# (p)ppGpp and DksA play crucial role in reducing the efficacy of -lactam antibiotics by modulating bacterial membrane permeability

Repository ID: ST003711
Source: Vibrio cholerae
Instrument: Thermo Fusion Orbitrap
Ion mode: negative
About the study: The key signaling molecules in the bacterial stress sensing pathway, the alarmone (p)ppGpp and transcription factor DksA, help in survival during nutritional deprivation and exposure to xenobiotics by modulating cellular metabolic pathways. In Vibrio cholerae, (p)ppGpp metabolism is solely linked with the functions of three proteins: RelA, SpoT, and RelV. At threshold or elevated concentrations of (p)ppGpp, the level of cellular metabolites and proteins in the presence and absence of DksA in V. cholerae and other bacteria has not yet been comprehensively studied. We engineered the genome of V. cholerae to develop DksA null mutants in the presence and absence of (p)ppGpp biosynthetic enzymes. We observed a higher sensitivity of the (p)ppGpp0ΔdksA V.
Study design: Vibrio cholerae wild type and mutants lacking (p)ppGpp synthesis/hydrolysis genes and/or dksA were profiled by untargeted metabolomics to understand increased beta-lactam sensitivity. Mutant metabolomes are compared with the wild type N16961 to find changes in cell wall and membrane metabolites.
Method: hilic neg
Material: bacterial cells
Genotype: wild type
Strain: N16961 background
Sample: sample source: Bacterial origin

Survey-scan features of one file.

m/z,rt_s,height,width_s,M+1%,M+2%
434.0044,157,2.7e4,30,-,-
360.9983,157,2.4e4,11,-,-
136.0281,157,2.3e4,20,-,-
266.9226,157,2.3e4,14,-,-
192.9898,157,1.9e4,14,-,-
329.0853,157,1.6e4,18,-,-
227.0329,157,1.6e4,25,-,-
325.0924,157,1.5e4,30,-,-
234.9759,157,1.4e4,48,-,-
400.0250,157,1.3e4,30,-,-
286.8913,157,1.1e4,23,-,-
232.9755,157,1.0e4,44,-,-
325.0793,157,9.9e3,7,-,-
609.9964,157,9.4e3,16,-,-
164.8394,157,9.3e3,18,-,-
189.9759,157,8.8e3,14,-,-
247.0450,157,8.7e3,11,-,-
288.9224,157,8.5e3,12,-,-
988.1084,157,8.1e3,12,-,-
390.9275,157,7.6e3,12,-,-
324.9864,157,7.6e3,11,-,-
379.1010,157,7.5e3,11,-,-
341.0395,157,7.4e3,18,-,-
280.0360,157,7.3e3,11,-,-
731.7317,157,6.9e3,20,-,-
322.9886,157,6.5e3,11,-,-
303.0635,157,6.3e3,18,-,-
708.3518,157,6.0e3,25,-,-
112.0515,157,5.9e3,21,-,-
172.9470,157,5.8e3,14,-,-
547.8902,157,5.8e3,25,-,-
545.8929,157,5.8e3,23,-,-
506.6915,157,5.8e3,11,-,-
209.8535,157,5.0e3,11,-,-
289.0679,159,4.4e4,21,-,-
318.8732,159,4.2e4,18,-,-
304.8964,159,2.3e4,18,-,-
210.9608,159,1.9e4,20,-,-
322.8676,159,1.7e4,16,-,-
268.9197,159,1.7e4,14,-,-
230.1035,159,1.6e4,11,-,-
135.0504,159,1.3e4,30,-,-
292.9254,159,1.0e4,20,-,-
327.0238,159,1.0e4,21,-,-
309.0257,159,9.7e3,16,-,-
146.9658,159,8.2e3,23,-,-
607.9989,159,8.2e3,18,-,-
306.8935,159,7.6e3,12,-,-
464.3745,159,7.5e3,7,-,-
358.8268,159,7.0e3,27,-,-
174.0019,159,6.6e3,12,-,-
235.9829,159,6.1e3,7,-,-
507.5812,159,6.0e3,28,-,-
96.9219,159,5.5e3,21,-,-
251.0787,161,3.5e4,25,-,-
162.0420,161,2.4e4,20,-,-
408.0566,161,2.3e4,21,-,-
218.9926,161,2.3e4,21,-,-
231.0446,161,1.9e4,9,-,-
215.1401,161,1.5e4,7,-,-
316.9950,161,9.3e3,18,-,-
122.0327,161,9.0e3,69,-,-
194.9869,161,6.1e3,7,-,-
265.1195,161,5.6e3,7,-,-
687.4788,161,5.5e3,18,-,-
229.0299,161,5.4e3,12,-,-
508.6889,161,5.1e3,16,-,-
422.0722,163,2.3e4,30,-,-
240.0645,163,1.8e4,21,-,-
409.2993,163,9.6e3,9,-,-
168.0335,163,9.1e3,21,-,-
612.2416,163,8.3e3,7,-,-
471.9602,163,7.5e3,27,-,-
382.0538,163,6.5e3,12,-,-
242.0616,163,6.5e3,16,-,-
203.0186,163,6.0e3,16,-,-
419.3282,164,4.2e4,9,-,-
398.0277,164,3.1e4,30,-,-
286.1774,164,2.6e4,12,-,-
552.1325,164,1.2e4,7,-,-
366.7703,164,6.7e3,18,-,-
294.9236,164,6.1e3,14,-,-
481.9892,164,5.5e3,11,-,-
310.8982,166,9.5e3,18,-,-
518.1631,166,8.8e3,7,-,-
141.0920,166,8.8e3,186,-,-
132.0123,166,8.7e3,14,-,-
201.1133,166,8.6e3,25,-,-
363.0723,166,7.2e3,16,-,-
121.9439,166,6.3e3,25,-,-
120.9287,166,5.3e3,12,-,-
303.0697,168,3.7e4,21,-,-
91.0035,168,2.2e4,18,-,-
430.1105,168,1.7e4,9,-,-
202.9874,168,1.5e4,46,-,-
266.7962,168,1.3e4,20,-,-
276.8248,168,1.2e4,14,-,-
316.1880,168,1.1e4,18,-,-
100.9334,168,8.1e3,18,-,-
342.7259,168,7.9e3,16,-,-
